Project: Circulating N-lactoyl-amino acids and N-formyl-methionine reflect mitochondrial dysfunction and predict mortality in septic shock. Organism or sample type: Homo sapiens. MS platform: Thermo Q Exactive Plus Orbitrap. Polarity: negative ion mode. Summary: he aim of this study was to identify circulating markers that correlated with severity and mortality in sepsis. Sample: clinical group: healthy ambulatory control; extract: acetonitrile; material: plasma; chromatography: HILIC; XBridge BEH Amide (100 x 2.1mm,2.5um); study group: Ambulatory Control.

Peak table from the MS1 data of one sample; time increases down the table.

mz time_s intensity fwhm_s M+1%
117.019 126 1.6e5 14 -
181.842 126 1.5e5 14 -
222.765 126 1.2e5 17 -
243.765 126 1.1e5 13 -
531.179 126 1.0e5 13 34
886.553 126 8.5e4 10 37
218.896 126 8.3e4 10 -
270.928 126 7.7e4 11 -
94.038 126 7.4e4 23 -
296.687 126 7.2e4 10 -
333.653 126 6.3e4 10 -
294.689 126 6.1e4 8 -
624.248 126 4.4e4 13 -
417.052 126 4.2e4 7 -
298.685 126 4.1e4 7 -
327.660 126 4.1e4 8 -
603.288 126 3.8e4 12 -
317.099 126 3.7e4 12 -
226.961 126 3.6e4 5 -
415.055 126 3.4e4 13 -
151.051 128 7.5e5 4 -
189.004 128 3.2e5 12 8
337.004 128 2.7e5 12 14
180.827 128 2.6e5 10 -
184.823 128 2.4e5 11 -
160.843 128 1.9e5 8 -
529.181 128 1.1e5 13 -
561.207 128 9.8e4 11 30
162.841 128 8.7e4 10 -
167.852 128 8.4e4 18 -
178.847 128 7.4e4 14 -
391.026 128 7.3e4 11 -
176.850 128 7.1e4 14 -
228.954 128 5.8e4 11 -
241.768 128 5.6e4 12 -
198.799 128 5.3e4 10 -
226.956 128 5.1e4 10 -
253.967 128 4.3e4 8 -
224.963 128 3.4e4 7 -
294.003 128 3.4e4 17 -
604.281 129 1.3e5 14 34
78.917 129 9.5e4 13 -
158.845 129 9.1e4 10 -
600.268 129 8.0e4 12 32
393.024 129 7.8e4 12 -
177.870 129 5.8e4 8 -
622.252 129 5.0e4 13 -
220.894 129 4.1e4 7 -
216.898 129 4.0e4 8 -
182.840 129 4.0e4 12 -
225.113 129 4.0e4 23 -
171.848 129 3.9e4 14 -
678.157 129 3.5e4 6 -
439.132 129 3.5e4 11 -
574.252 130 5.4e5 14 28
209.082 130 2.3e5 19 14
598.252 130 1.9e5 14 33
602.285 130 1.3e5 13 -
161.009 130 9.3e4 12 -
303.681 130 8.4e4 14 -
268.930 130 7.4e4 11 -
301.683 130 7.1e4 13 -
861.550 130 6.1e4 10 -
506.324 130 5.0e4 25 -
250.766 130 3.7e4 14 -
375.605 131 3.7e5 11 -
377.603 131 2.3e5 11 -
179.844 131 1.6e5 14 -
147.066 131 7.2e4 17 -
181.928 131 5.9e4 11 -
220.767 131 5.7e4 16 -
379.601 131 5.3e4 10 -
248.768 131 4.7e4 14 -
587.347 131 4.0e4 26 -
347.050 131 3.5e4 10 -
505.312 131 3.5e4 13 -
530.184 131 3.3e4 10 -
230.977 132 3.8e5 10 8
373.607 132 2.6e5 11 -
562.334 132 1.7e5 26 -
169.850 132 1.2e5 18 -
626.346 132 9.4e4 28 -
224.763 132 9.4e4 17 -
371.609 132 7.8e4 10 -
199.134 132 6.7e4 20 -
179.930 132 6.0e4 10 -
207.051 132 4.4e4 20 -
257.078 132 4.4e4 12 -
292.005 132 3.8e4 17 -
551.347 132 3.7e4 25 -
405.056 132 3.7e4 8 -
833.519 132 3.3e4 7 -
581.366 134 4.8e5 26 -
150.056 134 4.4e5 6 -
211.047 134 2.8e5 13 9
604.363 134 2.1e5 25 30
585.331 134 1.2e5 29 -
305.679 134 4.7e4 14 -
122.033 135 1.3e5 18 -
122.025 135 4.9e4 65 -
